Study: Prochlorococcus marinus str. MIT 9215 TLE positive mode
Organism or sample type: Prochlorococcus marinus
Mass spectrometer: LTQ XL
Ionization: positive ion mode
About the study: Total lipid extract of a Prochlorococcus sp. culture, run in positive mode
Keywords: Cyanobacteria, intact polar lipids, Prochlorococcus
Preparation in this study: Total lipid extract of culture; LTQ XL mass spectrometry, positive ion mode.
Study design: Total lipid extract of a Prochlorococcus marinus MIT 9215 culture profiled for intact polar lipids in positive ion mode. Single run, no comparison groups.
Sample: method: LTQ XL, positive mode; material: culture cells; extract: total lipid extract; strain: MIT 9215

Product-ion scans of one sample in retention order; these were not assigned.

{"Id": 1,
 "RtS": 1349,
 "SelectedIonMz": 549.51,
 "peaks": {"149.0157": 3.1, "153.1227": 3.2, "163.1627": 6.0, "165.0702": 2.5, "177.1878": 5.0, "211.0971": 2.9, "219.2212": 27.0, "221.0920": 6.0, "237.1658": 100.0, "238.2337": 13.9, "239.2557": 26.3, "295.3398": 5.9, "297.3026": 2.0, "311.3654": 3.8, "474.4633": 3.4, "475.5126": 19.1}}

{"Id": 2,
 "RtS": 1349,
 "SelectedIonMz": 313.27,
 "peaks": {"89.0198": 7.4, "94.9951": 42.9, "97.0194": 17.9, "102.9651": 5.5, "109.0860": 44.3, "111.0643": 9.9, "117.0100": 5.6, "121.1114": 5.8, "123.0764": 34.0, "137.0468": 17.2, "144.9919": 4.4, "155.1201": 3.8, "159.1591": 3.7, "165.0128": 6.6, "186.9771": 5.7, "221.2331": 8.5, "239.0821": 25.8, "257.2979": 100.0}}

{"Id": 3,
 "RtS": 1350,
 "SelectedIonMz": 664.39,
 "peaks": {"521.4609": 2.6, "522.6546": 34.9, "523.5431": 100.0, "551.2917": 9.6, "552.3984": 3.7, "607.3465": 26.1, "608.3055": 12.1}}

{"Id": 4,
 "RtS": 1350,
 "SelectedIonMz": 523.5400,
 "peaks": {"150.0758": 17.6, "151.1101": 28.1, "193.1872": 6.9, "207.0645": 22.9, "209.1984": 19.6, "210.1069": 6.2, "211.1349": 94.7, "212.1387": 37.2, "219.0753": 19.0, "221.1447": 10.7, "237.2584": 100.0, "239.1448": 79.4, "283.2294": 7.0, "286.3174": 15.9, "293.2539": 22.4, "294.3160": 9.8, "314.3478": 6.5, "367.2623": 6.6}}

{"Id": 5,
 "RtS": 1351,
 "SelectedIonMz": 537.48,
 "peaks": {"151.1928": 11.7, "165.0157": 35.2, "170.9996": 7.6, "177.1301": 20.6, "178.1462": 7.0, "187.1685": 14.2, "207.2230": 27.1, "221.2615": 28.1, "225.1379": 35.4, "234.1277": 12.3, "237.2445": 18.8, "238.2447": 35.9, "239.1386": 100.0, "293.1490": 10.3, "463.3685": 28.1, "475.2427": 12.6, "481.5900": 7.1, "495.4278": 9.4}}

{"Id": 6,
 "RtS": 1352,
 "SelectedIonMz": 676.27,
 "peaks": {"273.1726": 4.2, "533.4617": 25.7, "534.5191": 21.5, "535.5807": 100.0, "599.2739": 4.3, "630.4138": 2.5, "631.4469": 5.0, "633.2612": 2.1, "639.4037": 9.8, "640.2148": 4.3, "643.1985": 2.1, "656.6993": 4.8, "657.3947": 44.7, "658.3687": 14.4, "659.4867": 2.2}}

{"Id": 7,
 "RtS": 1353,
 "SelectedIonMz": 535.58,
 "peaks": {"151.1021": 19.0, "153.1797": 28.0, "159.1057": 5.6, "160.1712": 19.8, "162.0750": 17.5, "163.0038": 13.4, "203.2264": 10.8, "207.0937": 32.6, "211.1975": 79.9, "219.1526": 100.0, "224.8793": 86.0, "233.1429": 12.5, "251.1511": 20.7, "274.2187": 8.5, "281.2642": 8.5, "313.1470": 7.5, "460.4752": 22.4, "520.3928": 13.0}}

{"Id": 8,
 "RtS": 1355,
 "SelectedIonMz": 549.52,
 "peaks": {"151.0582": 2.2, "163.1271": 7.2, "209.0805": 3.1, "219.2450": 22.8, "221.1427": 3.0, "223.2529": 3.0, "236.2759": 2.1, "237.2129": 100.0, "239.2122": 23.0, "257.2657": 3.0, "265.2593": 7.2, "275.3135": 3.0, "293.2575": 10.2, "295.1546": 2.7, "311.3268": 2.1, "313.1331": 4.1, "475.5649": 11.3, "520.2927": 3.5}}

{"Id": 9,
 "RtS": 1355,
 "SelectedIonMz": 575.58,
 "peaks": {"173.1474": 3.2, "177.0440": 3.8, "187.0753": 4.0, "195.1335": 3.5, "201.1986": 4.2, "219.2168": 23.8, "223.0867": 4.1, "237.2141": 70.2, "249.1681": 4.3, "251.0932": 5.4, "265.3013": 100.0, "295.3099": 4.7, "320.3633": 3.0, "321.3792": 27.3, "339.8319": 3.8, "456.0198": 3.7, "501.5151": 26.5, "557.6096": 2.8}}

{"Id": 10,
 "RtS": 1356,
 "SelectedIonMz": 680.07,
 "peaks": {"379.3820": 3.7, "535.3997": 2.8, "537.4847": 100.0, "538.6268": 11.7, "660.5566": 3.7, "661.4168": 13.4, "662.4188": 3.3}}

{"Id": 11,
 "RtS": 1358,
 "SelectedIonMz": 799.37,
 "peaks": {"344.3013": 4.4, "345.2490": 6.4, "475.4885": 4.5, "515.4876": 3.5, "521.3437": 3.0, "523.5223": 4.4, "524.6000": 2.9, "538.6395": 4.1, "587.6064": 5.9, "609.7711": 3.0, "626.5168": 46.4, "627.5784": 100.0, "700.8667": 3.3, "738.2498": 4.8, "756.4157": 4.3, "762.4410": 2.9, "780.2302": 10.0, "781.5041": 5.4}}

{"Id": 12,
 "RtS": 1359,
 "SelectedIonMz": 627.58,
 "peaks": {"184.9853": 3.7, "211.1103": 4.9, "229.0787": 5.2, "247.1953": 3.1, "276.1140": 3.3, "289.3225": 12.3, "327.3993": 26.8, "341.3121": 3.7, "344.3258": 42.6, "345.3923": 100.0, "346.3243": 4.8, "347.2606": 8.6, "362.0694": 2.5, "385.3959": 2.6, "511.6702": 2.8, "553.6956": 4.2, "571.5287": 5.4, "609.5588": 4.3}}

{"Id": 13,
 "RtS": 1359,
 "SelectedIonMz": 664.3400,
 "peaks": {"495.2455": 3.0, "521.5045": 30.4, "522.5154": 77.6, "523.5491": 100.0, "551.2839": 25.5, "552.3320": 19.9, "607.3510": 72.7, "608.3491": 50.2, "646.3884": 2.9}}

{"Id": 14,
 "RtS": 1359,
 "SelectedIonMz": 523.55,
 "peaks": {"149.0203": 5.8, "150.9354": 12.6, "151.8292": 8.2, "163.0759": 16.4, "165.1608": 6.8, "167.1931": 6.8, "175.1537": 7.7, "211.1735": 100.0, "212.1773": 27.8, "219.2169": 23.8, "225.2121": 18.5, "237.2357": 80.1, "239.2639": 47.6, "258.2576": 11.9, "266.3121": 10.6, "270.2652": 7.4, "281.2428": 6.0, "286.2634": 15.3}}

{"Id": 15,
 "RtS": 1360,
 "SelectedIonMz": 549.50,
 "peaks": {"149.1328": 3.7, "150.9853": 2.7, "163.0510": 5.6, "165.1393": 5.2, "177.1960": 3.6, "179.1621": 2.5, "187.2129": 3.3, "191.2360": 2.9, "210.9493": 2.1, "219.1832": 26.5, "235.1309": 2.2, "237.2047": 100.0, "239.2295": 24.9, "293.1262": 8.0, "295.2348": 6.3, "475.5601": 18.3, "492.6613": 2.9}}

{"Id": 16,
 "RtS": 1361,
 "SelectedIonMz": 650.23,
 "peaks": {"507.5935": 4.9, "508.5215": 17.3, "509.4575": 100.0, "517.2915": 5.7, "518.2680": 4.6, "535.0754": 2.4, "562.2715": 5.0, "563.2824": 3.4, "576.3403": 3.5, "577.2978": 16.5, "578.3813": 6.8, "579.3327": 2.3, "592.8685": 2.8, "631.2820": 9.2, "632.4621": 4.1, "633.6010": 2.1}}

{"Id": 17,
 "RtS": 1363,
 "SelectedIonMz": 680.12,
 "peaks": {"379.3774": 3.5, "535.3314": 2.6, "537.4721": 100.0, "538.5540": 5.5, "619.0444": 2.7, "661.2667": 56.2, "662.3444": 12.1, "678.5855": 4.3}}

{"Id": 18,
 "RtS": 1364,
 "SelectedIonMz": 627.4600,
 "peaks": {"185.0760": 2.3, "201.1223": 3.8, "229.0076": 4.5, "289.3241": 8.8, "291.3177": 3.7, "309.3443": 3.1, "327.3177": 25.6, "339.2608": 4.1, "344.3790": 12.7, "345.3179": 100.0, "346.3704": 2.0, "347.4027": 8.0, "535.4019": 3.4, "553.5497": 4.3, "571.5275": 11.6, "609.4258": 3.7}}

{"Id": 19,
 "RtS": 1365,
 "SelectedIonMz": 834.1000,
 "peaks": {"341.3088": 8.5, "353.3500": 11.2, "354.4307": 18.7, "355.4058": 7.8, "493.4222": 9.1, "537.3273": 96.5, "538.3842": 23.0, "539.3860": 40.5, "551.2955": 100.0, "552.3597": 23.6, "582.6459": 9.2, "657.5287": 28.2, "712.4635": 10.4, "734.5677": 21.0, "735.5471": 8.4, "739.3294": 11.9, "776.5470": 14.8, "815.2548": 55.4}}

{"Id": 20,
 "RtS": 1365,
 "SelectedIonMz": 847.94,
 "peaks": {"539.3437": 82.6, "540.3267": 31.9, "549.4879": 33.7, "551.0085": 33.6, "562.3365": 43.5, "567.3370": 100.0, "568.2896": 71.4, "575.4985": 33.3, "577.5760": 37.7, "670.5692": 34.0, "671.6132": 32.0, "748.5245": 39.2, "786.9987": 31.9, "801.2300": 35.6, "828.6115": 96.6, "829.6165": 99.7, "830.6043": 46.5, "831.6020": 28.2}}

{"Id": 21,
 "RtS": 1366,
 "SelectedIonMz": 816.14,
 "peaks": {"339.3353": 100.0, "341.3649": 13.9, "515.3459": 10.9, "533.4530": 11.7, "559.4291": 12.0, "561.3820": 5.7, "575.4453": 9.0, "603.5820": 72.4, "621.5307": 74.2, "622.4872": 6.8, "641.5248": 14.5, "642.6434": 89.4, "643.6830": 16.8, "761.5898": 11.5, "779.5646": 14.2, "785.5636": 15.1, "796.3781": 13.9, "797.3785": 15.8}}

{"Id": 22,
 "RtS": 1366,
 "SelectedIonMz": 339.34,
 "peaks": {"97.0697": 5.6, "105.0326": 8.1, "109.0572": 7.7, "111.1004": 5.4, "124.8502": 3.9, "135.0559": 26.3, "136.9421": 7.4, "139.1187": 3.9, "149.0362": 15.5, "151.0099": 6.1, "163.0664": 15.7, "165.1846": 6.9, "205.0845": 3.9, "247.1342": 14.7, "265.2844": 100.0, "275.7063": 6.8, "320.2542": 13.9, "321.3362": 5.5}}

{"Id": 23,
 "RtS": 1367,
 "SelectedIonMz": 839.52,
 "peaks": {"649.4913": 4.8, "667.5244": 100.0, "668.5422": 18.4, "685.6024": 3.2, "821.4146": 44.5, "822.5071": 8.7}}

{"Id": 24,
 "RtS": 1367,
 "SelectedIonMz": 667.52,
 "peaks": {"329.2805": 6.2, "347.3085": 23.6, "359.0609": 2.6, "387.2846": 30.5, "611.4853": 3.7, "639.5809": 100.0, "640.6133": 10.4}}

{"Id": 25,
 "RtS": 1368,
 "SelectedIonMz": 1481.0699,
 "peaks": {"1201.5432": 75.5, "1309.1774": 34.9, "1391.1794": 31.2, "1427.7701": 33.1, "1429.4208": 100.0, "1434.3312": 33.1, "1441.8380": 30.6, "1442.6832": 50.6, "1444.0314": 51.7, "1446.0502": 88.3, "1447.8761": 35.1, "1448.6342": 31.2, "1453.3470": 45.3, "1454.6490": 83.0, "1456.1650": 50.2, "1461.1772": 31.8, "1462.0269": 55.0, "1463.5648": 57.9}}

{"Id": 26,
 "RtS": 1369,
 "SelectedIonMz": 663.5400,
 "peaks": {"495.3697": 4.7, "521.4734": 87.0, "522.4700": 23.7, "551.2718": 39.4, "607.3634": 100.0, "608.3419": 3.0}}

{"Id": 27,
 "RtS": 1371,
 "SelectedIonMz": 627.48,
 "peaks": {"201.1163": 2.7, "211.1678": 2.6, "229.1688": 2.9, "247.2425": 3.5, "289.2654": 12.8, "291.2619": 2.8, "309.2990": 2.5, "327.3271": 19.4, "345.2499": 100.0, "347.2264": 8.1, "553.4887": 2.4, "571.6315": 2.9, "609.5651": 4.6}}

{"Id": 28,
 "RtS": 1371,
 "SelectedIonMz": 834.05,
 "peaks": {"354.4089": 8.2, "493.4411": 15.9, "537.3803": 100.0, "538.4206": 18.1, "539.3304": 36.6, "551.4224": 61.8, "621.5315": 7.2, "657.6268": 18.4, "712.4946": 7.6, "734.5519": 17.3, "773.7664": 14.5, "786.6914": 8.3, "789.3557": 10.6, "797.5804": 7.9, "798.4918": 10.6, "814.5218": 19.3, "815.4061": 40.0, "816.4247": 7.2}}

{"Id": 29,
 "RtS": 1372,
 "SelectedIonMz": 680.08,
 "peaks": {"265.1142": 2.2, "291.3087": 4.8, "335.2596": 2.2, "379.3585": 2.6, "535.2520": 3.7, "536.4786": 2.5, "537.5170": 50.7, "538.5712": 14.0, "617.3227": 2.8, "661.3625": 100.0, "662.3471": 27.4, "663.4664": 5.6}}

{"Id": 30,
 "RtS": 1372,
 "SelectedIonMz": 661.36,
 "peaks": {"221.1133": 26.0, "235.1123": 30.0, "247.0045": 12.6, "265.1278": 17.6, "291.2636": 100.0, "309.0378": 19.2, "322.9966": 15.7, "335.1891": 48.7, "343.3893": 12.0, "379.3744": 16.4, "397.1909": 11.4, "405.3640": 16.7, "535.2505": 46.6, "549.3378": 14.5, "573.4285": 43.1, "605.4721": 33.8, "616.7405": 14.5, "617.5693": 23.4}}
